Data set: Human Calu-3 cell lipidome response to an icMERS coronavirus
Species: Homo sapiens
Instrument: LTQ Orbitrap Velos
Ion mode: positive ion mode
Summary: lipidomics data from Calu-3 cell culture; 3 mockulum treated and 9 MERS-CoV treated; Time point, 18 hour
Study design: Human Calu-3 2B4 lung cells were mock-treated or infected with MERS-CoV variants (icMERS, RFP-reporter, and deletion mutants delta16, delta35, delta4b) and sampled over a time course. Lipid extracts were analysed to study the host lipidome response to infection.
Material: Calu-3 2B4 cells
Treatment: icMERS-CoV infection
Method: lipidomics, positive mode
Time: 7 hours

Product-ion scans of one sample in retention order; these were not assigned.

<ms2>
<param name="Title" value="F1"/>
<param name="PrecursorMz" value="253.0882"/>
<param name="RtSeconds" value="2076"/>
<MZ>59.0279 97.0525 123.0529 151.0424 193.0257 195.0467 196.1635 207.1664 211.0627 235.1209</MZ>
<i>30 8 11 10 40 50 23 10 76 100</i>
</ms2>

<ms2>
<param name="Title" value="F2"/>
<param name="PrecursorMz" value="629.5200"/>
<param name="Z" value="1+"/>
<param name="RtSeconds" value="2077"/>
<MZ>363.2740 431.3365 461.3342 475.3987 487.3989 517.3970 543.4612 557.4778 614.4993 629.5215</MZ>
<i>2 18 3 7 2 36 8 1 2 100</i>
</ms2>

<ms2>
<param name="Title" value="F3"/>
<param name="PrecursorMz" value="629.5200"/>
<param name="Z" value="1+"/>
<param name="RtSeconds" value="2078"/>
<MZ>364.2631 431.3707 461.3240 475.4218 487.4205 500.4237 517.4088 543.4436 573.4622 599.6502</MZ>
<i>4 24 5 8 8 2 100 16 1 2</i>
</ms2>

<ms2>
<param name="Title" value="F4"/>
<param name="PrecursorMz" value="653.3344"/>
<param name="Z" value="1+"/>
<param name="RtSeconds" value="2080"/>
<MZ>281.1300 283.1089 311.1403 313.1198 337.1924 367.2026 447.1684 541.2106 597.2728 653.3359</MZ>
<i>4 8 8 2 6 8 2 10 57 100</i>
</ms2>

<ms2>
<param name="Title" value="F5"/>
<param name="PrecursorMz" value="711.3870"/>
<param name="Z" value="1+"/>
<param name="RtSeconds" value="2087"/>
<MZ>571.4618 612.7742 613.6856 650.6967 653.3503 679.9377 692.9363 693.7601 694.5646 702.5170</MZ>
<i>11 12 15 7 100 6 9 23 11 8</i>
</ms2>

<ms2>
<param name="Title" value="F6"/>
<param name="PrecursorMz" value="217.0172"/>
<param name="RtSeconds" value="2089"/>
<MZ>114.0922 129.0309 135.1104 155.0930 157.0124 157.8793 173.0792 175.0613 175.9308 199.0326</MZ>
<i>10 7 6 33 100 12 62 11 24 52</i>
</ms2>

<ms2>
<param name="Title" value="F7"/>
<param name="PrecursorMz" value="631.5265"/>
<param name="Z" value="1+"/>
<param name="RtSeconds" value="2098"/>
<MZ>431.3363 432.3390 433.3414 475.3982 476.4015 477.4052 518.3997 519.4023 544.4642 631.5276</MZ>
<i>4 9 4 4 12 4 16 13 4 100</i>
</ms2>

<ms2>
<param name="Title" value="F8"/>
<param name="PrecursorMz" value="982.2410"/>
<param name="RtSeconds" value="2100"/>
<MZ>339.9669 580.2175 590.1888 608.2178 626.1841 964.9457</MZ>
<i>11 4 1 100 40 5</i>
</ms2>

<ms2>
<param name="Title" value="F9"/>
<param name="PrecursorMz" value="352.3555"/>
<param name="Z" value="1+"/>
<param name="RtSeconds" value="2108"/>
<MZ>88.0823 184.1189 198.1603 226.1543 240.1890 247.2676 254.2514 268.2972 282.3283 334.2745</MZ>
<i>100 34 33 29 33 44 35 27 28 69</i>
</ms2>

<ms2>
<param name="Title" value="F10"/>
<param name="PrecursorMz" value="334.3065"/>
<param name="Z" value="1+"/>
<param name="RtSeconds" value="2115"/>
<MZ>81.0267 190.0591 206.1725 206.9789 222.2343 223.2494 274.3007 289.1935 316.3026 317.2538</MZ>
<i>7 8 18 7 11 11 7 7 100 6</i>
</ms2>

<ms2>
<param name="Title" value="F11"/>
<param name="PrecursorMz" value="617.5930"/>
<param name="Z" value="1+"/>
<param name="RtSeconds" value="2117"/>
<MZ>320.3012 416.2032 505.4381 557.4044 558.8575 559.7128 574.2530 599.6677 600.5999 617.5920</MZ>
<i>100 3 10 3 3 4 3 10 8 21</i>
</ms2>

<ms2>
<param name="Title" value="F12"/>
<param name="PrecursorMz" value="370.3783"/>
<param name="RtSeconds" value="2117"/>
<MZ>95.0851 109.1009 116.9677 195.0358 268.9496 310.3105 310.9962 324.3252 325.3286 352.3566</MZ>
<i>4 4 21 100 7 3 5 10 4 22</i>
</ms2>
